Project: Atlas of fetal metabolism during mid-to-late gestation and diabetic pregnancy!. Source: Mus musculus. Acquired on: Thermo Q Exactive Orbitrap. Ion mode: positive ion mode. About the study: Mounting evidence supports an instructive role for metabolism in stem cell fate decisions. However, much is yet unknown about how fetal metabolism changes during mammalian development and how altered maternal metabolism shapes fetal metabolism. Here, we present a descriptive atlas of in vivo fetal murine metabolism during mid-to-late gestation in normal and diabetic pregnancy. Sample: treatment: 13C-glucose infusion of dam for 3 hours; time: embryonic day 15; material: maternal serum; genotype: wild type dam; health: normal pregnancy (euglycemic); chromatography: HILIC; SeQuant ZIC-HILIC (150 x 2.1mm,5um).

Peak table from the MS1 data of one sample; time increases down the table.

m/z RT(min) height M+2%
668.718 17.60 5.7e3 -
279.092 17.60 5.6e3 -
238.179 17.60 5.2e3 -
95.061 17.60 5.1e3 -
216.909 17.66 5.0e3 -
212.104 17.77 1.4e4 -
127.112 17.77 6.5e3 -
118.072 17.89 6.0e3 -
116.107 17.89 4.4e3 -
401.246 17.89 4.2e3 -
320.836 17.95 8.4e3 -
212.073 17.95 5.6e3 -
118.052 17.95 5.4e3 -
390.800 17.95 4.6e3 -
151.086 17.95 4.4e3 -
685.749 18.01 5.6e3 -
139.075 18.01 4.9e3 -
212.090 18.07 4.6e4 -
593.781 18.07 6.6e3 -
426.799 18.07 6.4e3 -
702.748 18.13 7.9e3 -
414.845 18.13 6.0e3 -
598.783 18.19 7.2e3 -
604.771 18.19 6.3e3 -
848.731 18.19 5.4e3 -
202.107 18.19 4.7e3 -
627.784 18.19 4.4e3 -
186.123 18.19 4.3e3 -
141.127 18.25 6.9e3 -
212.051 18.25 6.7e3 -
118.100 18.25 6.5e3 -
635.771 18.31 5.5e3 -
394.852 18.31 4.9e3 -
138.055 18.31 4.9e3 -
160.060 18.31 4.2e3 -
556.766 18.37 6.1e3 -
748.775 18.37 5.8e3 -
370.833 18.37 5.2e3 -
372.871 18.37 5.1e3 -
664.793 18.43 1.2e4 -
